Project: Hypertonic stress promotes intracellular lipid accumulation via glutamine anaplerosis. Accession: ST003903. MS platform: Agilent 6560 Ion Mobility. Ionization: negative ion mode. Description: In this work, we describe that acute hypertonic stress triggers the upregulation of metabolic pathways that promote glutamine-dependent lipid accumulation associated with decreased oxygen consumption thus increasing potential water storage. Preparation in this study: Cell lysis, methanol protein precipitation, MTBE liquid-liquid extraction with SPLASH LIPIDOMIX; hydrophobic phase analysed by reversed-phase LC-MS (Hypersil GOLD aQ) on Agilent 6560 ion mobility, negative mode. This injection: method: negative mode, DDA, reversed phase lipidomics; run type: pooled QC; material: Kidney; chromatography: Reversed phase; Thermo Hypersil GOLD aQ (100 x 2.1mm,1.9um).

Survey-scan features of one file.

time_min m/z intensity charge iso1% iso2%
11.29 694.4310 4.2e3 - - -
11.32 129.0191 6.4e3 - - -
11.33 664.4194 5.8e3 - - -
11.34 786.5148 6.6e3 - - -
11.34 1449.0618 5.4e3 1 82 -
11.37 685.5288 6.5e3 - - -
11.37 813.5368 6.5e3 1 50 -
11.37 477.0217 3.7e3 - - -
11.38 1475.0698 5.9e3 1 88 58
11.40 269.0000 3.5e3 - - -
11.41 867.5390 1.0e4 1 61 -
11.41 660.4602 8.1e3 1 45 -
11.41 341.0050 3.6e3 - - -
11.43 806.5007 4.7e3 - - -
11.43 449.0118 3.7e3 - - -
11.45 757.5020 5.0e3 1 70 -
11.45 357.0023 3.7e3 - - -
11.46 816.5026 6.7e3 1 50 -
11.46 804.5211 5.3e3 1 52 -
11.46 1452.0300 3.8e3 1 111 -
11.47 688.4886 1.0e4 1 33 -
11.47 1478.0436 7.2e3 1 92 45
11.47 1561.0343 4.2e3 1 82 -
11.47 696.5424 3.6e3 - - -
11.50 925.5061 3.9e3 1 58 -
11.52 1587.0470 7.1e3 1 107 57
11.53 843.5217 5.1e3 - - -
11.54 1504.0571 7.5e3 1 96 51
11.55 715.5105 4.5e3 - - -
11.56 842.5188 9.0e3 - - -
11.56 1554.0740 3.8e3 1 84 -
11.56 550.5280 1.0e4 - - -
11.56 1563.0483 3.6e3 1 88 -
11.58 1613.0618 1.1e4 1 87 51
11.58 853.5672 3.7e3 - - -
11.58 810.5483 3.6e3 - - -
11.59 664.4184 8.0e3 1 41 -
11.59 623.5613 5.1e3 - - -
11.60 694.4300 5.8e3 1 42 -
11.60 693.4699 3.9e3 - - -
11.61 951.5206 7.3e3 1 62 -
11.63 339.3266 8.0e3 1 31 -
11.63 679.5732 4.0e3 - - -
11.63 465.0153 3.6e3 - - -
11.64 366.3458 4.7e3 - - -
11.66 836.5369 4.6e3 - - -
11.66 690.4349 3.9e3 - - -
11.66 836.5673 3.7e3 - - -
11.67 769.5025 1.1e4 - - -
11.69 726.5300 7.4e3 - - -
11.70 714.5062 8.0e3 - - -
11.70 900.5747 3.7e3 1 72 -
11.71 868.5509 4.3e3 - - -
11.71 791.5196 3.5e3 - - -
11.72 619.5662 5.3e3 1 56 -
11.72 867.5359 4.9e3 - - -
11.72 621.5790 4.2e3 - - -
11.73 1449.0187 5.2e3 1 94 56
11.74 813.4900 1.1e4 - - -
11.75 433.0122 3.5e3 - - -
11.76 1501.0470 5.5e3 - - -
11.77 845.5186 1.1e4 1 50 -
11.77 893.5540 7.9e3 1 54 -
11.77 796.5249 6.7e3 - - -
11.77 814.4939 5.3e3 - - -
11.78 563.4689 8.8e3 1 42 -
11.78 1502.0510 5.1e3 - - -
11.78 853.6757 4.0e3 - - -
11.79 792.5325 5.5e3 1 53 -
11.81 781.5226 6.2e3 - - -
11.82 817.5252 4.7e3 - - -
11.83 710.4771 4.7e3 - - -
11.84 770.5132 9.3e3 - - -
11.84 593.4089 3.5e3 - - -
11.85 868.5368 6.2e3 - - -
11.85 401.0064 3.8e3 - - -
11.87 809.5314 5.9e3 - - -
11.87 551.5327 3.8e3 - - -
11.88 839.5622 6.0e3 1 44 -
11.88 734.4908 5.9e3 - - -
11.89 319.0013 3.6e3 - - -
11.90 838.5614 9.6e3 - - -
11.90 839.5053 5.9e3 1 54 -
11.91 724.4962 3.9e3 - - -
11.92 740.5238 3.9e3 - - -
11.94 637.5746 4.2e3 - - -
11.95 1546.0819 4.4e3 - - -
11.95 644.4658 4.1e3 - - -
11.96 1577.0799 6.4e3 1 87 -
11.97 896.5576 8.5e3 - - -
11.97 918.5471 7.1e3 1 53 -
11.97 1584.1036 3.5e3 1 82 -
11.98 1603.0937 7.1e3 - - -
11.98 1656.1182 4.1e3 1 106 -
11.98 768.6226 4.0e3 - - -
11.98 1634.1180 9.0e3 1 86 56
11.98 563.5399 4.7e3 - - -
11.99 872.5388 1.1e4 1 35 -
11.99 897.5527 8.9e3 1 44 -
11.99 1579.0909 8.4e3 1 94 60
